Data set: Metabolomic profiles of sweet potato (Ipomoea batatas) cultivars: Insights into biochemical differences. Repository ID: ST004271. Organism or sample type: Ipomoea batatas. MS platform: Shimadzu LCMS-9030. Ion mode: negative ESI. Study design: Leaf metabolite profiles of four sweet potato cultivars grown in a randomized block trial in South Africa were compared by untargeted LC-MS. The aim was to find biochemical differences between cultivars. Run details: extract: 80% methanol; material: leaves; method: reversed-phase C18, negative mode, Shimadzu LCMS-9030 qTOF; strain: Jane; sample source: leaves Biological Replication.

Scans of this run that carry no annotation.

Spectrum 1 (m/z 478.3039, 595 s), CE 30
310.284 ... 100

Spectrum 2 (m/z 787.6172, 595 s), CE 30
179.054 ... 56
383.329 ... 100
787.620 ... 80

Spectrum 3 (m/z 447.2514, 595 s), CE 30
279.234 ... 100

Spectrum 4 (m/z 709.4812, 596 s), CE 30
279.233 ... 100

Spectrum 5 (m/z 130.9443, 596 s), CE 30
100.934 ... 100

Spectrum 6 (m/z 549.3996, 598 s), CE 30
395.947 ... 100

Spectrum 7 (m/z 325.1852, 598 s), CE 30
183.013 ... 76
325.185 ... 100

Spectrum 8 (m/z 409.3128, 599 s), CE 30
409.311 ... 100

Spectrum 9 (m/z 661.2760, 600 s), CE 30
152.995 ... 100
171.006 ... 54
433.233 ... 42
489.262 ... 23
661.285 ... 25

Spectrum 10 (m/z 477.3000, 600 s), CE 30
167.011 ... 3
309.280 ... 100

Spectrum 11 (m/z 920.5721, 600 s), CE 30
130.943 ... 100

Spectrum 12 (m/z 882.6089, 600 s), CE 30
130.943 ... 54
786.612 ... 100

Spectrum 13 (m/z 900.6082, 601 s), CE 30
288.505 ... 16
786.614 ... 100

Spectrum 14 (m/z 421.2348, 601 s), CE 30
185.020 ... 100

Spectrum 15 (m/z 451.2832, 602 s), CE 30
283.264 ... 100

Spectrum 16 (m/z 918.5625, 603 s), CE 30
100.934 ... 29
130.944 ... 100
275.192 ... 4

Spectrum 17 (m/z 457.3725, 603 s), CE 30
313.257 ... 19
367.304 ... 6
385.315 ... 100
457.372 ... 27

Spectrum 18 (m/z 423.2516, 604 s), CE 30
255.234 ... 100

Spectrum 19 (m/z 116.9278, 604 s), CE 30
100.927 ... 100

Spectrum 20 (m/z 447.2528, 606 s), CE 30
279.233 ... 100

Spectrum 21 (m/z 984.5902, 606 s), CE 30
277.217 ... 62
278.219 ... 100
363.015 ... 23
398.146 ... 50

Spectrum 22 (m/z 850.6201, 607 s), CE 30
102.710 ... 11
410.364 ... 29
814.648 ... 100
850.626 ... 51

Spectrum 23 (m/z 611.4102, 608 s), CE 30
152.376 ... 85
530.784 ... 100

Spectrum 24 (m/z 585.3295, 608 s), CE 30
159.084 ... 100

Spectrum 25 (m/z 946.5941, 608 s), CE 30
100.933 ... 60
130.944 ... 100

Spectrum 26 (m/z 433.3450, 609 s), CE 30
152.996 ... 51
433.346 ... 100

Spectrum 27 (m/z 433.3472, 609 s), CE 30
152.995 ... 100
433.345 ... 66

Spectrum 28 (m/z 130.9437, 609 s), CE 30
100.933 ... 100

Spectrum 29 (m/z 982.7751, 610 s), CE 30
125.026 ... 6
197.946 ... 7
235.086 ... 6
277.217 ... 100
278.221 ... 58
287.075 ... 9
305.087 ... 5
379.124 ... 49
380.064 ... 3
380.127 ... 25
397.136 ... 81
398.139 ... 37
415.149 ... 11
657.349 ... 30
658.354 ... 57
675.363 ... 10
676.365 ... 33
936.579 ... 13

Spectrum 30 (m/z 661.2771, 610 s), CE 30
152.995 ... 100
171.005 ... 81
433.237 ... 88
661.275 ... 52

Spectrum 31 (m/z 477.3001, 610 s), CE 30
309.280 ... 100

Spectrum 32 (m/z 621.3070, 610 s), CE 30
332.899 ... 100
514.503 ... 62

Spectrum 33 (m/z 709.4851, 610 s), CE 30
279.233 ... 100
709.477 ... 10

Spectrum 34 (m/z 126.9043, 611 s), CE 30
126.905 ... 100

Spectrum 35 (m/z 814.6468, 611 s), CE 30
410.364 ... 96
814.643 ... 100

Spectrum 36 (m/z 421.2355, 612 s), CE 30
185.023 ... 100

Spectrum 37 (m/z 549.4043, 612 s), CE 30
419.036 ... 100

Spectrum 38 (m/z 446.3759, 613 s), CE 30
163.076 ... 18
446.378 ... 100

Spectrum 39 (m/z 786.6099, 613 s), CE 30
161.044 ... 49
382.336 ... 100
786.609 ... 77

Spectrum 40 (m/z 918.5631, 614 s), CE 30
100.934 ... 46
130.944 ... 100
